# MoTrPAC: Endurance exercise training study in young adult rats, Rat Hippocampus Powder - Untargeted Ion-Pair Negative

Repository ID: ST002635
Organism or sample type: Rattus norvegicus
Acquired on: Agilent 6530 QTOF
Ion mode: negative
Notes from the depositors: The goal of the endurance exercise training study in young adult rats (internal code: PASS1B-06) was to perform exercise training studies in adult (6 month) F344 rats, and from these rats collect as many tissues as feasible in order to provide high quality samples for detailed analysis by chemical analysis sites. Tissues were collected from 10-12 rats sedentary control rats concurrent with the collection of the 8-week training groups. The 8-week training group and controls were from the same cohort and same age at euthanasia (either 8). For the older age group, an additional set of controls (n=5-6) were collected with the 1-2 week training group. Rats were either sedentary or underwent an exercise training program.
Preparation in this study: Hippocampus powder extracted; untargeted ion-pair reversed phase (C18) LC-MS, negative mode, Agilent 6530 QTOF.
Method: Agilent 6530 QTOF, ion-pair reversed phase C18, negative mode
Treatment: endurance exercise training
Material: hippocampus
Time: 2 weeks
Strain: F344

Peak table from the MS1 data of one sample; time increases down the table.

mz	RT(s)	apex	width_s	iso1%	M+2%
955.447	880	2.3e3	6	-	-
505.340	880	1.8e3	11	-	-
1120.020	880	1.6e3	22	-	-
497.309	880	1.5e3	14	-	-
1177.037	880	1.1e3	7	-	-
1020.024	880	1.0e3	10	-	-
1116.036	881	1.5e3	7	-	-
933.469	881	1.3e3	7	-	-
970.023	881	1.2e3	10	-	-
465.303	881	1.1e3	9	-	-
734.412	882	3.9e3	4	60	-
397.149	882	3.8e3	4	-	-
570.326	882	2.5e3	11	-	-
1075.977	882	2.2e3	7	-	-
900.258	882	2.2e3	5	-	-
881.447	882	2.0e3	5	-	-
924.406	882	1.9e3	5	-	-
398.148	882	1.7e3	7	-	-
1009.384	882	1.4e3	6	-	-
1126.027	882	1.4e3	13	-	-
1090.035	882	1.4e3	8	-	-
558.294	882	1.4e3	8	-	-
1110.033	882	1.3e3	7	-	-
1158.039	882	1.3e3	7	-	-
1070.211	882	1.3e3	4	-	-
390.311	882	1.2e3	7	-	-
648.312	882	1.2e3	9	-	-
471.263	882	1.1e3	7	-	-
481.256	883	3.3e3	12	41	-
990.991	883	2.7e3	5	-	-
526.319	883	1.6e3	4	-	-
1186.052	883	1.3e3	5	-	-
1190.045	883	1.2e3	6	-	-
813.243	883	1.2e3	4	-	-
640.249	884	3.6e3	6	34	-
489.364	884	2.4e3	7	-	-
728.264	884	2.4e3	6	-	-
397.225	884	2.3e3	5	-	-
637.276	884	1.9e3	9	-	-
632.279	884	1.8e3	12	-	-
725.289	884	1.7e3	5	-	-
725.227	884	1.6e3	6	-	-
591.250	884	1.5e3	6	-	-
727.643	884	1.5e3	7	-	-
468.282	884	1.4e3	7	-	-
597.304	884	1.3e3	6	-	-
1138.031	884	1.1e3	7	-	-
472.336	884	1.1e3	6	-	-
787.610	884	1.1e3	8	-	-
389.309	885	4.1e3	7	-	-
786.266	885	3.8e3	7	34	-
741.808	885	2.3e3	7	-	-
586.327	885	1.8e3	7	-	-
552.330	885	1.8e3	7	52	-
493.336	885	1.7e3	8	-	-
996.738	885	1.7e3	7	-	-
528.473	885	1.7e3	5	-	-
529.289	885	1.5e3	4	-	-
441.252	885	1.5e3	5	-	-
1081.716	885	1.5e3	7	-	-
871.244	885	1.5e3	7	-	-
911.762	885	1.4e3	7	-	-
401.898	885	1.3e3	7	-	-
868.271	885	1.3e3	7	-	-
668.627	885	1.3e3	6	-	-
485.277	885	1.3e3	11	-	-
491.321	885	1.2e3	5	-	-
475.329	885	1.2e3	11	-	-
132.923	885	1.2e3	7	-	-
1184.025	885	1.2e3	5	-	-
663.297	885	1.2e3	5	-	-
1188.557	886	4.7e3	5	79	24
783.292	886	3.7e3	7	35	-
1129.146	886	3.5e3	10	44	-
810.596	886	2.1e3	7	-	-
1185.080	886	1.5e3	7	-	-
495.333	886	1.4e3	6	-	-
1166.691	886	1.3e3	6	-	-
571.851	886	1.2e3	7	-	-
760.203	887	4.5e3	7	-	-
494.295	887	2.8e3	7	-	-
533.285	887	2.8e3	4	-	-
930.157	887	2.2e3	7	-	-
1100.107	887	2.1e3	5	42	-
592.253	887	2.0e3	6	-	-
826.782	887	1.9e3	7	-	-
656.830	887	1.9e3	7	-	-
1159.518	887	1.6e3	4	60	-
508.275	887	1.5e3	6	-	-
1052.435	887	1.4e3	4	-	-
1140.035	887	1.2e3	10	-	-
882.615	887	1.2e3	6	-	-
496.288	890	4.5e3	11	-	-
695.201	890	2.7e3	11	-	-
494.307	890	2.6e3	11	46	-
492.140	890	2.3e3	9	-	-
533.258	890	1.9e3	7	-	-
822.567	890	1.7e3	13	-	-
581.092	890	1.6e3	10	-	-
969.177	890	1.4e3	5	-	-
586.299	890	1.3e3	11	-	-
393.150	890	1.2e3	5	-	-
872.405	891	3.6e3	10	-	-
688.248	891	3.5e3	11	51	-
892.468	891	3.3e3	10	62	-
1049.506	891	3.1e3	11	-	-
957.380	891	2.7e3	10	52	-
312.156	891	2.7e3	11	-	-
673.322	891	2.4e3	10	44	-
1042.351	891	2.2e3	10	-	-
843.267	891	1.7e3	9	-	-
654.266	891	1.6e3	5	-	-
977.442	891	1.6e3	10	76	-
495.271	891	1.3e3	7	-	-
571.163	891	1.3e3	9	-	-
950.117	891	1.3e3	11	-	-
770.250	891	1.2e3	10	-	-
1127.322	891	1.2e3	10	-	-
773.223	891	1.1e3	10	-	-
852.540	891	1.1e3	7	-	-
1005.958	891	1.0e3	7	-	-
552.303	892	4.0e3	10	-	-
750.033	892	3.9e3	10	27	-
730.582	892	3.7e3	11	49	-
826.426	892	3.1e3	9	53	-
1025.509	892	3.0e3	10	54	-
691.261	892	2.9e3	7	-	-
507.246	892	2.7e3	7	-	-
840.144	892	2.6e3	10	-	-
651.342	892	2.6e3	10	46	-
489.165	892	2.5e3	9	-	-
557.355	892	2.4e3	7	-	-
1128.527	892	1.9e3	9	-	-
848.408	892	1.7e3	10	59	-
554.273	892	1.7e3	11	-	-
1153.531	892	1.4e3	10	-	-
772.260	892	1.2e3	9	-	-
663.258	892	1.0e3	4	-	-
1175.961	892	1.0e3	7	-	-
493.312	894	2.1e3	11	-	-
581.292	894	2.0e3	7	-	-
955.929	894	1.6e3	11	-	-
1039.981	894	1.5e3	11	-	-
727.606	894	1.4e3	11	-	-
578.304	896	4.2e3	7	-	-
570.255	896	3.5e3	6	-	-
873.408	896	2.7e3	10	-	-
1089.936	896	2.0e3	10	-	-
621.273	896	2.0e3	8	-	-
491.297	896	1.6e3	11	-	-
1081.662	896	1.4e3	10	-	-
823.573	896	1.3e3	11	-	-
1174.908	896	1.2e3	11	-	-
387.005	896	1.2e3	11	-	-
668.590	896	1.2e3	11	-	-
471.978	896	1.1e3	11	-	-
553.294	896	1.1e3	8	-	-
608.251	896	1.1e3	9	-	-
864.143	898	4.7e3	11	37	-
714.261	898	4.6e3	11	40	-
1091.552	898	2.7e3	6	-	-
949.116	898	2.6e3	11	-	-
1119.061	898	2.4e3	11	-	-
688.287	898	2.4e3	9	-	-
711.287	898	2.4e3	11	-	-
799.234	898	2.3e3	11	-	-
1071.487	898	1.7e3	11	-	-
303.217	898	1.6e3	6	-	-
558.266	898	1.4e3	11	-	-
486.850	898	1.2e3	11	-	-
664.252	898	1.2e3	4	-	-
401.877	898	1.1e3	9	-	-
484.252	899	3.2e3	6	-	-
755.172	899	3.1e3	10	-	-
741.770	899	2.1e3	11	-	-
884.207	899	2.1e3	11	39	-
1148.593	899	1.9e3	9	-	-
1010.089	899	1.8e3	10	-	-
571.824	899	1.7e3	11	-	-
925.118	899	1.7e3	10	-	-
1069.558	899	1.2e3	10	-	-
1166.633	899	1.1e3	11	-	-
528.273	901	1.7e3	6	-	-
607.264	902	3.1e3	4	-	-
555.305	902	2.0e3	6	-	-
657.274	902	1.8e3	10	-	-
727.642	902	1.6e3	27	-	-
580.116	902	1.5e3	5	-	-
475.329	902	1.4e3	6	-	-
799.438	902	1.4e3	3	-	-
685.351	902	1.3e3	6	-	-
491.324	902	1.2e3	34	-	-
750.073	902	1.1e3	15	-	-
578.347	903	3.6e3	7	42	19
362.237	903	3.2e3	4	-	-
421.204	903	3.2e3	6	-	-
591.291	903	3.0e3	5	-	-
573.305	903	2.2e3	13	-	-
493.338	903	2.2e3	9	-	-
882.532	903	1.8e3	5	-	-
486.876	903	1.6e3	17	-	-
425.180	903	1.5e3	10	-	-
665.094	903	1.4e3	7	-	-
495.299	903	1.3e3	16	-	-
1104.132	903	1.2e3	5	-	-
673.293	903	1.2e3	4	-	-
576.376	903	1.2e3	17	-	-
967.512	903	1.0e3	7	-	-
496.312	904	4.1e3	14	48	-
679.245	904	4.1e3	6	35	-
679.110	904	3.5e3	10	-	-
764.226	904	3.4e3	4	36	-
764.089	904	3.0e3	7	26	-
849.202	904	2.7e3	5	29	-
570.331	904	2.3e3	26	-	-
544.278	904	2.2e3	4	-	-
934.181	904	2.1e3	6	-	-
568.260	904	1.9e3	9	-	-
1019.154	904	1.8e3	6	-	-
1019.019	904	1.6e3	8	-	-
727.375	904	1.3e3	9	62	-
1189.110	904	1.2e3	6	-	-
676.275	904	1.1e3	12	-	-
836.255	904	1.1e3	5	-	-
644.349	904	1.1e3	6	-	-
337.206	905	3.1e3	6	-	-
594.133	905	3.0e3	10	-	-
934.042	905	2.3e3	7	-	-
130.944	905	2.3e3	16	-	-
767.259	905	2.1e3	7	-	-
679.303	905	2.0e3	6	-	-
1104.000	905	1.3e3	12	-	-
1188.979	905	1.1e3	11	-	-
132.923	905	1.1e3	19	-	-
592.303	905	1.0e3	6	-	-
937.215	905	1.0e3	5	-	-
405.260	906	3.3e3	5	38	-
1081.718	906	3.1e3	15	-	-
849.065	906	2.0e3	9	30	-
975.496	906	1.5e3	5	-	-
554.301	906	1.5e3	7	-	-
852.237	906	1.4e3	6	-	-
526.458	906	1.3e3	5	-	-
608.351	906	1.2e3	6	-	-
565.276	906	1.1e3	6	-	-
554.007	906	1.0e3	20	-	-
571.854	907	2.3e3	17	-	-
342.265	907	2.0e3	7	-	-
711.383	907	1.5e3	6	-	-
307.195	907	1.5e3	8	-	-
568.314	907	1.4e3	8	-	-
671.357	907	1.3e3	8	-	-
568.349	907	1.3e3	9	-	-
732.621	907	1.2e3	8	-	-
526.294	908	3.9e3	7	39	-
452.278	908	3.4e3	6	34	-
826.786	908	3.2e3	16	-	-
628.361	908	1.6e3	12	-	-
611.273	908	1.3e3	14	-	-
387.026	908	1.1e3	19	-	-
629.245	908	1.1e3	7	-	-
537.255	908	1.1e3	4	-	-
656.831	909	3.1e3	16	-	-
573.422	909	3.1e3	5	40	-
544.294	909	2.4e3	6	-	-
919.508	909	2.1e3	6	52	-
1054.661	909	1.9e3	6	-	-
806.500	909	1.7e3	6	-	-
388.253	909	1.6e3	6	-	-
560.326	909	1.3e3	4	-	-
632.350	909	1.1e3	13	-	-
1023.483	909	1.1e3	6	62	-
1152.162	910	4.5e3	8	40	-
1137.627	910	4.4e3	6	54	-
643.303	910	4.2e3	7	37	-
834.531	910	3.5e3	7	53	-
381.232	910	3.0e3	5	-	-
569.323	910	1.2e3	8	-	-
1004.485	910	1.1e3	10	-	-
508.223	910	1.1e3	8	-	-
474.978	910	1.1e3	16	-	-
741.809	911	4.2e3	15	-	-
646.370	911	1.4e3	7	-	-
1004.619	911	1.3e3	6	75	-
996.741	912	3.5e3	14	-	-
911.764	912	3.3e3	16	-	-
741.396	912	2.0e3	7	-	-
401.899	912	1.9e3	15	-	-
729.394	912	1.7e3	10	-	-
390.000	912	1.1e3	16	-	-
502.294	912	9.9e2	9	-	-
1166.695	913	2.7e3	16	-	-
432.216	913	2.7e3	7	-	-
743.407	913	2.6e3	6	-	-
737.399	913	1.3e3	5	-	-
708.407	913	1.0e3	13	-	-
924.371	914	3.5e3	6	57	-
425.258	914	2.7e3	5	-	-
886.212	914	1.7e3	5	-	-
543.328	914	1.7e3	7	-	-
779.411	914	1.1e3	8	-	-
706.400	914	1.1e3	10	-	-
556.981	914	1.0e3	15	-	-
1178.176	915	3.9e3	5	26	-
673.369	915	3.6e3	8	52	-
1093.202	915	3.5e3	5	31	-
527.337	915	3.5e3	7	-	-
648.250	915	2.6e3	6	38	-
801.232	915	2.4e3	6	-	-
568.329	915	2.3e3	11	-	-
716.257	915	2.3e3	6	-	-
458.349	915	1.9e3	8	-	-
549.320	915	1.9e3	5	-	-
631.334	915	1.7e3	18	-	-
733.225	915	1.6e3	6	-	-
469.285	915	1.5e3	7	-	-
760.429	915	1.3e3	6	-	-
513.310	915	1.2e3	6	-	-
566.346	915	1.1e3	6	-	-
971.190	915	1.1e3	5	-	-
566.501	915	1.0e3	16	-	-
481.329	916	3.3e3	6	32	-
670.392	916	2.6e3	7	35	-
1189.663	916	2.4e3	4	70	-
461.290	916	2.4e3	5	35	-
747.344	916	2.2e3	6	-	-
999.641	916	1.9e3	5	-	-
750.319	916	1.8e3	7	63	-
461.320	916	1.5e3	6	-	-
506.327	916	1.4e3	6	-	-
832.514	916	1.3e3	4	-	-
618.301	916	1.0e3	18	-	-
772.365	916	1.0e3	9	-	-
687.384	917	4.4e3	7	40	-
684.408	917	3.4e3	9	34	-
613.288	917	2.3e3	6	36	-
652.382	917	1.6e3	7	50	-
390.312	917	1.3e3	25	-	-
1026.320	917	1.2e3	8	-	-
707.210	917	1.2e3	5	-	-
112.986	917	1.2e3	18	-	-
792.188	917	1.2e3	7	-	-
399.322	917	1.1e3	37	-	-
537.256	918	3.8e3	7	27	-
630.377	918	3.4e3	7	32	-
950.387	918	2.7e3	6	46	-
1019.649	918	2.7e3	6	45	-
1023.642	918	2.6e3	7	65	25
1032.589	918	2.2e3	7	40	-
528.475	918	2.2e3	13	44	-
723.383	918	1.5e3	8	59	-
1160.672	918	1.4e3	4	-	-
720.405	918	1.4e3	11	65	-
1041.634	918	1.2e3	10	-	-
722.535	919	4.6e3	6	-	-
947.610	919	4.2e3	6	67	20
724.302	919	4.2e3	9	25	-
1075.695	919	3.4e3	6	66	30
1134.655	919	3.1e3	7	72	-
534.282	919	2.4e3	7	-	-
803.328	919	2.0e3	9	49	-
622.235	919	1.8e3	6	-	-
807.507	919	1.7e3	6	-	-
891.282	919	1.6e3	5	-	-
309.204	919	1.3e3	7	-	-
1108.621	919	1.2e3	5	-	-
891.477	919	1.1e3	18	-	-
721.327	920	3.9e3	8	38	-
718.353	920	3.9e3	9	39	-
1004.337	920	3.7e3	9	47	-
227.202	920	3.1e3	5	-	-
540.333	920	2.7e3	6	43	-
1131.678	920	2.4e3	7	54	-
809.280	920	2.2e3	10	40	-
820.517	920	1.6e3	9	-	-
1023.485	920	1.2e3	13	-	-
894.255	920	1.1e3	11	-	-
480.308	921	4.3e3	12	33	-
143.992	921	3.0e3	12	-	-
1152.628	921	1.5e3	8	64	-
472.234	921	1.2e3	8	-	-
141.017	921	1.1e3	18	-	-
1045.665	922	2.8e3	8	64	-
484.365	922	2.4e3	8	39	-
806.305	922	2.2e3	11	-	-
1067.647	922	1.9e3	7	48	-
566.365	922	1.8e3	4	-	-
569.342	922	1.6e3	10	-	-
600.331	922	1.1e3	6	-	-
405.222	922	1.0e3	5	-	-
1030.352	923	4.4e3	7	41	19
572.317	923	4.0e3	9	37	-
506.290	923	1.4e3	7	-	-
485.279	923	1.3e3	8	-	-
912.229	923	1.1e3	8	-	-
487.339	923	1.0e3	7	-	-
973.626	924	4.0e3	6	53	29
1058.602	924	1.9e3	6	61	-
421.238	924	1.8e3	7	-	-
1143.583	924	1.6e3	6	-	-
